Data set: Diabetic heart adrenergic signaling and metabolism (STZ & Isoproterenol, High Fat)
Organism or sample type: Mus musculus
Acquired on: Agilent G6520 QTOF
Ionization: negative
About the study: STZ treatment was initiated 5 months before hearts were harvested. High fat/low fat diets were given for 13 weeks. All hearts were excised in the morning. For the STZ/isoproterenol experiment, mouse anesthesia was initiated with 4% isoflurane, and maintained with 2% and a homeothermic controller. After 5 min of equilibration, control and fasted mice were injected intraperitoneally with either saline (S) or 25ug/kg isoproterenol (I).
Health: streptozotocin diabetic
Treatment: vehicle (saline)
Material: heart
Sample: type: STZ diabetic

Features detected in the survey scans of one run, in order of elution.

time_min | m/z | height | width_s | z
9.81 | 186.028 | 8.8e2 | 14 | -
9.81 | 958.206 | 8.2e2 | 9 | -
9.83 | 304.845 | 2.2e3 | 8 | -
9.83 | 410.804 | 9.1e2 | 18 | -
9.83 | 770.475 | 8.3e2 | 11 | -
9.85 | 165.999 | 1.0e3 | 18 | -
9.85 | 258.979 | 9.6e2 | 16 | -
9.85 | 890.509 | 9.4e2 | 6 | -
9.85 | 354.843 | 8.3e2 | 18 | -
9.86 | 182.915 | 1.2e3 | 14 | -
9.86 | 833.513 | 1.1e3 | 40 | -
9.86 | 208.009 | 8.3e2 | 11 | -
9.88 | 153.019 | 4.0e3 | 19 | -
9.88 | 161.985 | 1.7e3 | 22 | -
9.88 | 269.957 | 1.4e3 | 12 | -
9.88 | 240.871 | 1.4e3 | 32 | -
9.88 | 74.020 | 1.3e3 | 18 | -
9.88 | 844.509 | 1.1e3 | 41 | -
9.90 | 198.950 | 1.1e3 | 18 | -
9.90 | 832.540 | 8.8e2 | 25 | -
9.91 | 233.990 | 1.3e3 | 7 | -
9.91 | 248.959 | 1.0e3 | 22 | -
9.91 | 326.095 | 1.0e3 | 18 | -
9.91 | 362.800 | 8.6e2 | 24 | -
9.93 | 238.873 | 2.2e3 | 29 | -
9.93 | 272.992 | 1.2e3 | 4 | -
9.93 | 520.249 | 1.1e3 | 20 | -
9.93 | 298.827 | 9.8e2 | 11 | -
9.93 | 133.043 | 9.7e2 | 28 | -
9.93 | 278.030 | 8.1e2 | 13 | -
9.95 | 198.882 | 2.9e3 | 34 | -
9.95 | 200.878 | 1.8e3 | 35 | -
9.95 | 216.025 | 9.2e2 | 16 | -
9.95 | 118.962 | 8.6e2 | 34 | -
9.96 | 233.993 | 1.3e3 | 25 | -
9.96 | 769.470 | 9.2e2 | 7 | -
9.98 | 258.836 | 2.6e3 | 26 | -
9.98 | 210.975 | 1.0e3 | 19 | -
10.00 | 256.839 | 3.2e3 | 19 | -
10.00 | 190.992 | 1.2e3 | 18 | -
